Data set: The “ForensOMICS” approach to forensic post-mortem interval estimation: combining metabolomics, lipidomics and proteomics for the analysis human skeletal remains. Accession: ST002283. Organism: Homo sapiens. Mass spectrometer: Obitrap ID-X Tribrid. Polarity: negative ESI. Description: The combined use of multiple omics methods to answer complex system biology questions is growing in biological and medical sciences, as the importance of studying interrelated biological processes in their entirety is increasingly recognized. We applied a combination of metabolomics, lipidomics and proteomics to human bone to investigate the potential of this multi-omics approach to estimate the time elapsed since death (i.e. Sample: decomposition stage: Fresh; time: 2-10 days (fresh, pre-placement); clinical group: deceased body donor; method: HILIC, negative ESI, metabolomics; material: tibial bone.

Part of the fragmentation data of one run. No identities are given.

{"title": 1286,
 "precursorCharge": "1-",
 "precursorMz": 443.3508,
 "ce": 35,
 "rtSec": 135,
 "peaks": [[84.9130, 5], [107.9402, 6], [138.8502, 5], [143.8134, 6], [154.1614, 4], [178.9505, 6], [216.9214, 5], [443.3507, 100]]}

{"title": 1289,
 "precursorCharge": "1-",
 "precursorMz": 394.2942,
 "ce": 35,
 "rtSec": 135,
 "peaks": [[69.2911, 11], [80.4018, 11], [85.1692, 14], [110.9551, 12], [128.3166, 12], [135.1882, 11], [173.4061, 100], [368.5514, 14]]}

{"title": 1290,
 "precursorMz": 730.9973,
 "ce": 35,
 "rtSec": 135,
 "peaks": [[134.9876, 100], [142.9620, 5], [182.2195, 4], [202.9710, 5], [220.9880, 13], [303.2818, 5], [356.2956, 5], [431.6648, 4], [451.4020, 5], [462.2868, 11], [552.3372, 14], [594.3861, 13], [616.0762, 6], [684.4362, 17]]}

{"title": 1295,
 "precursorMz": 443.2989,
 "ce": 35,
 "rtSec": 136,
 "peaks": [[66.7518, 13], [79.6733, 12], [90.1713, 13], [90.6390, 14], [94.6671, 12], [102.1816, 13], [103.3646, 12], [105.6121, 17], [173.3994, 32], [173.4087, 100], [185.7871, 12], [207.0774, 13]]}

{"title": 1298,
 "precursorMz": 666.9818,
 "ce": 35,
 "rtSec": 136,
 "peaks": [[93.1038, 20], [134.9866, 100], [144.0020, 19], [174.9549, 36], [283.2623, 37], [307.9321, 21], [447.4695, 22], [599.3185, 75], [660.6299, 23]]}

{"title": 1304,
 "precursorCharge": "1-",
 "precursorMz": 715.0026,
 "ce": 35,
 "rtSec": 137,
 "peaks": [[87.0085, 62], [134.9874, 100], [140.0937, 30], [219.2107, 32], [228.1009, 33], [295.2893, 30], [337.9722, 34], [465.3499, 35], [660.5928, 36]]}

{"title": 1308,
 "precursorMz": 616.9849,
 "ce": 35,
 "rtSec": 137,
 "peaks": [[260.8715, 15], [288.8130, 8], [311.6730, 8], [328.8592, 8], [346.7438, 7], [347.6786, 8], [375.2375, 10], [480.2952, 100], [481.2976, 22], [570.3447, 41], [571.3464, 19]]}

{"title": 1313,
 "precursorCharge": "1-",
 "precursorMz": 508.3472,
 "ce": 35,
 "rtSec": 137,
 "peaks": [[78.9585, 9], [85.9608, 5], [168.0419, 5], [185.1301, 5], [235.2802, 5], [247.8081, 5], [279.2319, 5], [284.2663, 24], [411.4895, 5], [442.4879, 5], [449.3129, 100]]}

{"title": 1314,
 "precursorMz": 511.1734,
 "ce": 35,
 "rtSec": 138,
 "peaks": [[87.8819, 11], [99.9217, 10], [107.0327, 11], [283.2625, 66], [290.0873, 11], [315.0615, 31], [333.0716, 100], [419.4639, 14], [465.1683, 69]]}

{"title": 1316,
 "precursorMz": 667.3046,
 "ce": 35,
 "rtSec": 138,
 "peaks": [[132.1054, 15], [134.9866, 25], [174.9554, 18], [226.0152, 18], [283.2632, 23], [329.0648, 16], [414.0952, 18], [560.5951, 21], [565.1230, 15], [599.3179, 100], [660.1981, 19]]}

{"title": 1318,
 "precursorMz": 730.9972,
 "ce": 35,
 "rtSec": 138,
 "peaks": [[100.9333, 12], [134.9876, 100], [158.9754, 11], [187.0905, 7], [220.9885, 11], [224.0242, 8], [237.7278, 8], [258.0903, 7], [417.3777, 8], [462.2879, 24], [542.0023, 8], [552.3373, 17], [594.3864, 21], [684.4365, 24]]}

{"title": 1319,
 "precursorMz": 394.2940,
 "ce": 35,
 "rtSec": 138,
 "peaks": [[102.9547, 74], [123.0636, 75], [263.9476, 100], [313.0716, 76], [323.7617, 75], [343.3837, 85], [370.1336, 71], [377.2097, 71]]}
